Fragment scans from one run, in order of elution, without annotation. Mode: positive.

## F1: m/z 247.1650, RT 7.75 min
124.088 100
247.165 86

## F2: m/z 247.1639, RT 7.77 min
124.085 100
125.084 14
125.094 14
155.061 7
247.161 50

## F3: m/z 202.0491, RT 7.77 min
181.155 4
202.050 100

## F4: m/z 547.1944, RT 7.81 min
84.080 4
211.956 2
233.071 25
335.180 3
336.953 4
337.000 3
337.102 100
338.102 20
339.103 2
343.254 3
365.084 2
366.882 2
379.118 3
491.024 1
545.319 1
545.379 5

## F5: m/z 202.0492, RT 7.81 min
87.032 15
202.050 100

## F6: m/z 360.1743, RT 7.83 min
91.056 25
105.037 12
117.092 30
156.179 33
163.035 25
163.065 100
163.146 18
164.077 52
237.100 19
300.112 25
302.001 21
341.323 19
341.669 5
342.370 8
358.206 23

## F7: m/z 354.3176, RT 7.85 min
93.034 7
102.050 8
119.076 8
135.056 11
135.079 8
149.094 7
177.136 7
216.893 3
222.056 8
243.206 7
261.225 7
279.080 8
295.239 8
295.276 6
299.198 5
311.264 7
313.261 17
313.299 6
314.200 4
314.301 7
315.360 4
316.670 4
329.271 5
331.229 29
331.301 100
332.071 10
332.309 32
333.302 7
334.088 3
334.321 5
349.291 6
349.319 8
349.660 4
352.120 6
352.270 7
354.323 77

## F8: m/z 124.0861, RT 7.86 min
123.079 8
124.036 11
124.061 5
124.088 100

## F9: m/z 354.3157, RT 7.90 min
93.036 8
103.056 11
113.026 14
113.079 15
117.077 11
131.091 23
135.083 10
147.074 14
148.087 7
218.921 8
233.084 8
265.213 8
293.126 10
293.181 7
313.250 11
313.293 35
314.292 7
331.213 15
331.252 10
331.299 100
331.389 6
332.260 16
332.298 11
332.318 13
333.295 5
333.321 10
334.895 2
336.308 7
349.318 15
350.273 6
351.713 4
352.104 4
352.339 5
352.723 3
354.319 75

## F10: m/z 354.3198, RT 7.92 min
89.043 11
89.063 6
99.063 10
103.056 12
113.078 8
117.072 3
127.090 11
131.091 11
147.084 6
167.092 11
181.149 6
188.975 10
225.823 6
233.081 3
249.246 6
252.281 4
313.116 4
313.273 10
313.308 10
314.285 10
315.002 5
331.197 6
331.241 9
331.302 100
332.218 5
332.258 14
332.309 33
333.249 6
333.306 2
333.331 8
339.859 2
349.315 9
350.325 6
352.210 6
352.323 3
354.320 80

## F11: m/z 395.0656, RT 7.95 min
196.122 4
268.101 7
287.126 7
335.221 2
337.053 18
337.108 100
337.212 10
338.105 20
339.116 17
351.327 5
359.191 14
379.327 11
393.320 8

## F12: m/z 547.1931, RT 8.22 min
205.089 5
213.162 2
231.086 7
233.080 37
233.959 4
245.138 5
265.131 5
302.791 7
331.306 5
337.056 11
337.104 100
337.674 2
338.033 1
338.061 7
338.107 29
338.324 2
339.114 12
346.254 3
346.862 5
365.141 6
377.047 3

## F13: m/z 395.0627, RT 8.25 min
95.083 13
158.956 9
253.128 7
327.036 6
337.008 7
337.103 100
338.102 18
359.316 5
361.315 7
376.243 3
392.322 7
393.212 8
393.298 8
395.065 10

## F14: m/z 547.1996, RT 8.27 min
233.054 19
233.079 7
234.985 5
235.080 3
254.886 5
271.235 3
309.149 6
336.272 2
337.106 100
337.840 2
338.105 34
339.113 7
339.878 4
343.032 2
345.322 4
365.125 4
416.920 5
524.914 4
545.385 4

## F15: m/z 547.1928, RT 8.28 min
121.082 11
232.066 6
233.054 10
233.083 29
234.057 7
263.846 5
268.203 6
269.187 4
305.152 7
305.216 5
337.099 100
337.193 2
337.661 2
338.114 28
338.175 3
339.028 4
339.791 4
340.094 3
365.139 5
366.138 4
545.398 6

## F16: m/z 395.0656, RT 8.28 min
80.945 13
203.074 10
297.263 17
337.105 100
338.084 17
338.113 23
353.037 9
378.274 10

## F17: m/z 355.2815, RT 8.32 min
118.075 23
156.107 68
161.098 57
279.192 31
295.283 54
331.225 48
331.299 100
336.146 32
339.331 55
353.191 45

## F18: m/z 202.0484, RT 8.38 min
94.022 3
160.091 11
174.061 15
202.048 100

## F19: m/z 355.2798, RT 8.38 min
177.085 5
230.146 7
242.142 10
254.140 7
279.197 6
313.294 5
331.305 8
353.273 8
355.283 100

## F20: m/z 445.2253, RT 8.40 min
100.076 73
133.100 57
233.083 100
235.000 24
259.037 50
261.084 37
287.097 38
315.108 44
316.995 41
343.133 32
345.200 93
355.184 78
389.191 41
407.349 41
443.238 51
443.262 33
443.330 30

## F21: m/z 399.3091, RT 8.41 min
233.078 30
261.122 25
325.992 38
337.103 100
338.343 22
374.128 23
376.151 7
396.937 12
397.319 37

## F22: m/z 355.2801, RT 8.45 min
217.056 8
222.047 8
332.297 5
333.310 4
355.277 100

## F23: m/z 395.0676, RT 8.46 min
99.117 21
159.078 8
195.121 28
250.035 12
295.265 18
321.303 13
337.020 16
337.098 100
337.714 6
337.831 4
338.040 22
338.087 17

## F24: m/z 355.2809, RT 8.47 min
159.117 10
184.889 24
313.283 4
331.290 10
349.292 16
349.693 6
353.226 8
355.283 100

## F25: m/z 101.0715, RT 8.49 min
101.072 100

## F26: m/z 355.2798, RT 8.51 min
97.014 100
177.093 75
222.016 56
222.056 47

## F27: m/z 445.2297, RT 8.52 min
233.071 18
259.029 22
315.095 18
337.099 16
372.166 12
389.147 14
389.175 26
389.216 12
443.342 28
445.233 100

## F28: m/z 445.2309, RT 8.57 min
233.081 17
234.075 8
234.112 15
239.959 9
276.185 14
277.160 12
289.121 12
315.100 9
316.098 11
332.970 10
333.102 15
359.039 9
371.155 17
429.092 14
443.187 13
443.320 33
445.233 100

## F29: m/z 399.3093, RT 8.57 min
184.885 71
229.094 39
233.075 75
299.162 48
337.059 60
337.100 100
338.111 85
353.823 37
397.282 40

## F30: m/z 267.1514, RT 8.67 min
213.094 59
225.150 86
233.081 100
249.147 100
249.225 58

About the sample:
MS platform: maXis
Study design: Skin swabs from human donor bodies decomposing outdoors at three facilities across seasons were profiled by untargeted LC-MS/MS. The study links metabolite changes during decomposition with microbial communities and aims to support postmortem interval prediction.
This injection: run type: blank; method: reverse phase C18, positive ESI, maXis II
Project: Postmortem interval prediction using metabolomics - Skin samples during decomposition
